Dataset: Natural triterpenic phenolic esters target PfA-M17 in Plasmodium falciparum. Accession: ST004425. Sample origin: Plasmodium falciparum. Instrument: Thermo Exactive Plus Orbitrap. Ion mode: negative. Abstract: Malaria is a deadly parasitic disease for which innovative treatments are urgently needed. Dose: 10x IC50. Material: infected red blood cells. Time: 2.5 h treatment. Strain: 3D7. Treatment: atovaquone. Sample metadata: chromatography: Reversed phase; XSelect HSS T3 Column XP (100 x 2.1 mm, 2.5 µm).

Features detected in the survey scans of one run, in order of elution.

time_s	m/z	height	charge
843	208.061	8.9e5	1
844	273.072	1.8e6	1
844	174.973	5.7e5	-
844	174.966	4.9e5	-
844	174.940	4.8e5	-
844	548.865	8.8e5	-
844	304.078	7.2e5	1
845	215.184	1.6e6	1
845	175.096	1.4e6	-
845	302.233	4.0e6	-
845	218.139	3.6e6	1
845	196.938	1.3e6	-
845	317.098	4.8e5	1
846	175.096	4.7e6	-
847	158.118	1.7e6	1
847	372.901	1.1e6	-
847	303.236	7.3e5	-
848	174.972	4.7e5	-
848	246.170	7.9e5	1
849	289.067	8.2e5	1
849	443.384	4.9e5	-
850	391.309	2.0e6	1
850	156.074	4.3e6	1
850	161.081	2.5e6	1
851	303.082	3.8e6	1
851	232.154	3.7e6	-
851	174.960	7.1e5	-
852	452.951	1.8e6	1
852	777.947	1.2e6	1
852	260.149	1.1e6	1
852	355.332	6.0e5	1
852	196.975	6.0e5	-
852	427.018	5.2e5	-
852	853.048	4.7e5	1
855	232.154	4.5e6	-
855	268.191	6.1e5	-
855	401.014	5.3e5	1
856	143.034	4.4e6	-
856	157.086	2.1e6	1
856	200.128	5.8e5	-
856	422.086	4.9e6	1
856	598.050	8.1e5	1
857	248.022	9.7e5	1
857	332.055	5.1e5	-
857	182.988	2.0e6	-
857	378.096	4.8e5	1
859	355.259	2.6e6	1
859	377.134	7.7e5	1
860	383.290	4.8e5	1
860	272.222	8.2e5	1
863	191.019	4.4e6	-
863	286.238	4.1e6	1
863	304.176	2.3e6	1
864	182.988	3.8e6	-
864	243.009	6.5e5	-
865	156.945	4.7e6	-
865	158.082	7.4e5	1
865	215.176	7.2e5	1
865	410.026	6.1e5	1
865	163.040	4.7e5	-
867	341.243	5.7e5	-
868	182.988	4.1e6	1
868	305.080	7.7e5	1
868	169.048	7.3e5	-
868	112.985	6.0e5	-
868	317.062	5.3e5	-
869	226.996	2.6e6	1
869	224.056	6.1e5	-
870	329.280	9.3e5	1
870	212.129	6.3e5	1
870	341.038	1.5e6	1
871	170.118	9.0e5	1
872	127.076	1.2e6	-
872	212.980	5.4e5	-
873	288.181	3.6e6	-
873	172.098	3.3e6	1
873	129.055	1.9e6	1
874	191.092	3.9e6	-
874	156.945	3.7e6	-
874	191.019	3.6e6	-
874	401.337	1.1e6	1
874	284.222	1.6e6	1
874	217.071	1.6e6	-
875	173.081	4.3e6	-
875	182.988	3.1e6	-
875	462.066	7.3e5	1
876	217.071	4.2e6	1
876	268.131	2.5e6	1
877	288.181	4.1e6	-
877	345.238	2.0e6	-
877	292.176	8.2e5	1
877	256.227	6.0e5	-
879	224.056	1.1e6	1
879	481.007	4.9e5	1
880	228.160	1.6e6	1
880	187.060	6.7e5	1
881	331.259	5.7e5	-
882	496.025	7.4e5	1
882	320.061	4.9e6	1
882	302.051	1.0e6	1
882	369.589	6.2e5	2
883	141.016	2.0e6	-
883	208.134	2.0e6	1
883	244.154	1.3e6	1
883	300.181	6.7e5	1
883	200.986	5.1e5	-
884	280.131	9.8e5	1
885	191.019	2.4e6	-
885	143.071	2.0e6	1
886	230.139	5.6e5	1
887	158.090	3.5e6	-
887	404.264	9.0e5	1
888	191.092	3.0e6	-
888	392.264	1.3e6	1
888	139.076	1.0e6	1
888	270.985	6.6e5	-
888	317.196	6.3e5	1
889	203.109	1.2e6	-
889	241.105	9.2e5	1
889	333.191	7.7e5	1
889	343.097	7.4e5	1
889	327.197	6.1e5	1
890	165.018	1.4e6	-
891	187.097	1.9e6	1
891	388.269	1.2e6	1
891	286.238	3.1e6	1
893	315.180	6.0e5	1
894	282.207	3.7e6	1
895	191.092	2.8e6	-
896	156.102	3.7e6	-
896	173.081	3.2e6	-
896	156.946	2.9e6	-
896	384.238	6.8e5	1
896	450.081	6.2e5	1
897	305.196	5.3e5	1
898	264.136	1.9e6	1
898	374.254	1.5e6	1
898	378.249	7.0e5	1
898	288.996	4.8e5	-
898	345.275	2.9e6	1
898	143.107	5.1e5	-
899	316.212	1.5e6	1
899	238.071	7.6e5	1
899	198.113	5.8e5	1
899	224.128	4.8e5	1
900	143.071	2.0e6	1
900	247.118	6.8e5	1
901	242.212	9.8e5	-
901	344.243	5.2e5	-
901	333.191	5.1e5	1
902	402.248	2.6e6	1
902	406.243	1.4e6	1
902	610.111	4.9e6	1
902	304.552	2.5e6	2
902	347.170	2.3e6	1
902	279.105	5.4e5	-
903	226.144	2.0e6	1
903	286.165	7.4e5	1
904	359.124	7.5e5	1
905	225.112	1.8e6	1
905	188.092	2.2e6	1
906	217.071	1.9e6	-
906	343.259	8.1e5	1
909	243.171	5.9e5	1
909	217.071	3.3e6	1
909	657.939	2.3e6	1
909	402.010	2.1e6	1
909	258.207	1.1e6	1
910	465.981	3.9e6	1
910	354.982	1.0e6	1
910	503.958	8.3e5	1
910	337.034	8.1e5	1
911	328.248	3.2e6	1
911	189.076	8.5e5	1
911	240.484	5.2e5	-
911	187.097	3.3e6	-
911	579.025	1.9e6	1
911	396.993	1.1e6	1
911	129.055	4.9e5	-
912	171.066	1.5e6	1
912	645.012	8.4e5	1
912	322.002	7.9e5	-
912	353.029	6.0e5	-
912	142.123	5.8e5	-
912	256.227	5.5e5	-
912	159.066	3.2e6	1
912	191.019	2.2e6	-
912	747.934	1.2e6	1
912	202.108	1.1e6	1
912	354.973	9.3e5	-
913	188.100	5.1e5	-
913	264.919	9.6e5	-
913	264.980	9.1e5	-
913	264.834	6.5e5	-
913	169.086	5.5e5	-
913	176.935	5.4e5	-
915	137.024	4.9e6	1
915	290.947	2.4e6	-
915	289.951	6.7e5	-
916	796.868	3.8e6	1
916	241.317	2.4e6	-
916	286.933	1.7e6	-
916	732.118	1.6e6	1
916	982.081	1.3e6	1
916	552.892	1.3e6	-
916	143.071	1.2e6	-
916	246.941	7.7e5	-
916	302.233	7.5e5	1
916	264.338	6.7e5	-
916	176.935	6.4e5	-
916	362.928	4.8e5	-
916	184.985	2.9e6	-
916	706.873	2.2e6	1
916	185.081	8.1e5	-
916	203.092	7.7e5	1
917	287.197	7.5e5	1
917	278.966	4.7e5	-
917	175.097	2.3e6	-
918	157.086	4.6e6	-
918	264.960	2.5e6	-
918	264.962	1.6e6	-
918	144.074	5.7e5	-
919	286.933	2.0e6	-
919	137.024	1.9e6	-
919	173.008	9.2e5	-
919	250.121	6.3e5	-
919	200.128	6.1e5	1
919	547.731	5.1e5	2
919	191.019	2.5e6	-
919	172.097	1.4e6	1
919	300.217	9.2e5	1
919	142.123	9.1e5	1
920	284.222	3.1e6	1
920	388.943	2.7e6	1
920	191.092	2.7e6	-
920	159.066	2.3e6	-
920	787.940	1.2e6	1
920	162.982	8.9e5	-
920	141.092	7.6e5	1
921	260.487	1.2e6	-
921	246.170	2.9e6	-
921	156.945	2.0e6	-
921	141.016	1.0e6	-
921	748.918	9.4e5	1
922	274.165	3.4e6	1
922	697.945	1.3e6	1
923	244.154	4.1e6	1
923	240.976	1.6e6	-
923	504.942	7.6e5	-
923	418.954	6.1e5	-
923	400.943	3.3e6	1
923	246.940	2.1e6	-
923	658.923	2.0e6	1
923	199.968	8.2e5	-
924	303.191	2.2e6	1
924	266.115	7.9e5	1
925	284.144	2.2e6	-
925	262.121	6.8e5	-
925	279.147	6.4e5	1
925	989.953	6.1e5	1
925	508.975	5.4e5	1
925	290.160	8.9e5	1
927	286.165	1.6e6	1
927	681.950	5.0e6	-
927	226.144	2.6e6	1
927	847.465	8.1e5	1
928	171.066	1.2e6	-
928	126.499	6.0e5	-
928	376.078	5.5e5	-
928	252.991	8.5e5	2
929	306.191	3.5e6	1
929	238.891	7.5e5	-
929	171.066	1.3e6	1
929	238.071	7.9e5	1
929	682.954	6.3e5	-
931	288.181	4.1e6	-
931	289.165	2.4e6	1
931	200.092	1.4e6	-
931	214.108	4.8e5	-
931	366.927	8.8e5	-
932	883.158	2.2e6	1
932	527.968	1.5e6	1
932	391.309	8.2e5	1
932	617.582	4.8e5	2
933	415.353	1.8e6	1
933	420.259	1.1e6	1
933	533.415	1.6e6	1
933	501.334	1.3e6	1
933	406.280	1.1e6	1
933	430.119	1.0e6	1
933	428.130	1.0e6	2
933	392.264	7.9e5	1
933	350.217	5.1e5	1
933	528.235	4.7e5	2
934	402.248	7.4e5	1
934	411.394	6.7e5	-
935	404.264	4.4e6	1
936	386.254	1.3e6	1
936	332.207	8.0e5	1
937	300.253	2.0e6	1
937	325.601	1.6e6	2
937	652.209	1.0e6	1
937	316.212	5.7e5	1
937	357.275	5.0e5	-
938	397.306	2.4e6	1
938	345.239	1.1e6	-
939	427.122	1.2e6	2
940	413.125	5.5e5	2
941	254.066	1.0e6	1
942	298.238	3.9e6	1
942	288.144	8.4e5	1
943	296.186	2.5e6	1
943	258.134	6.6e5	1
944	533.416	1.1e6	1
946	533.076	5.9e5	2
948	334.223	4.8e5	-
949	271.202	1.6e6	1
949	395.291	1.5e6	1
949	577.769	5.5e5	2
950	256.228	3.4e6	1
950	318.245	4.7e5	1
951	401.337	1.1e6	1
952	343.259	2.2e6	1
953	272.222	2.0e6	1
954	509.745	4.8e5	2
954	385.306	5.1e5	-
959	629.655	9.8e5	2
959	433.291	5.1e5	1
960	399.322	1.0e6	1
960	260.186	8.0e5	1
962	270.207	4.0e6	1
962	286.165	1.1e6	1
963	404.264	1.3e6	-
963	356.207	1.0e6	1
964	300.217	1.2e6	1
964	457.327	5.5e5	1
964	386.254	5.3e5	1
964	535.083	1.9e6	2
964	268.228	1.3e6	1
965	355.259	1.0e6	1
965	254.212	1.2e6	1
965	532.185	9.9e5	2
966	359.254	2.4e6	1
966	449.286	5.1e5	1
967	274.165	3.8e6	-
970	459.343	6.7e5	1
971	388.270	1.1e6	1
971	374.254	7.3e5	1
972	319.212	4.6e6	1
972	261.134	2.6e6	1
972	264.244	7.3e5	1
972	327.198	6.9e5	1
974	389.301	7.5e5	1
974	256.228	1.1e6	1
974	273.181	9.5e5	1
975	432.259	1.1e6	1
976	517.421	1.0e6	1
976	272.150	5.0e5	1
977	314.197	1.7e6	1
977	275.169	5.8e5	-
978	808.116	1.0e6	1
978	403.555	9.3e5	2
978	372.238	6.0e5	1
979	393.288	7.5e5	1
981	290.196	9.8e5	1
981	296.186	7.5e5	1
981	332.163	4.7e5	1
982	404.264	2.4e6	1
983	351.264	6.9e5	1
984	533.416	1.3e6	1
984	431.275	1.1e6	1
984	448.291	5.6e5	1
985	357.311	4.0e6	1
985	476.369	2.7e6	1
985	402.249	4.9e5	-
986	282.147	4.4e6	1
986	306.191	1.0e6	1
986	350.218	7.3e5	1
986	501.334	6.2e5	1
987	505.348	9.4e5	1
987	515.405	8.6e5	1
987	401.337	6.8e5	1
988	420.259	4.4e6	1
988	258.170	3.2e6	1
988	268.227	3.0e6	1
988	359.124	8.4e5	1
989	343.259	2.3e6	1
989	383.291	5.1e5	1
989	287.197	4.6e6	1
989	270.243	1.7e6	1
989	387.286	1.1e6	-
989	401.265	7.2e5	1
989	355.296	6.9e5	1
989	315.228	5.0e5	1
990	461.286	6.7e5	1
991	263.152	7.2e5	1
991	415.317	5.2e5	-
992	634.319	2.8e6	1
993	302.160	5.1e5	1
993	270.170	6.5e5	1
